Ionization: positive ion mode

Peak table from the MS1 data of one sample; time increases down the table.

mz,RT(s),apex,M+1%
284.918,871,2.6e1,-
182.968,872,3.1e1,-
101.512,872,1.3e1,-
183.974,872,8.1e0,-
270.104,873,2.3e1,-
542.200,873,8.1e0,-
137.968,873,7.1e0,-
541.215,874,3.2e1,-
505.268,874,3.2e1,-
145.960,874,2.8e1,-
592.592,874,1.0e1,-
224.995,874,7.1e0,-
100.958,874,4.1e0,-
117.960,875,1.3e1,-
101.012,875,1.1e1,-
270.100,875,2.5e1,-
256.929,875,1.1e1,-
112.519,876,3.2e1,-
507.284,876,1.8e1,-
534.520,876,1.3e1,-
142.994,877,1.7e1,-
483.286,877,1.2e1,-
604.578,877,7.1e0,-
498.506,877,3.0e0,-
149.027,878,1.0e1,-
568.586,878,8.1e0,-
495.486,878,5.1e0,-
111.950,878,3.0e0,-
223.991,879,2.8e1,-
144.989,879,1.9e1,-
543.214,879,1.1e1,-
156.998,879,1.0e1,-
113.969,879,9.1e0,-
628.509,879,5.3e0,-
578.558,880,1.2e1,-
658.504,880,6.1e0,-
646.609,880,5.1e0,-
522.497,880,1.2e1,-
507.507,880,6.1e0,-
314.926,880,3.0e0,-
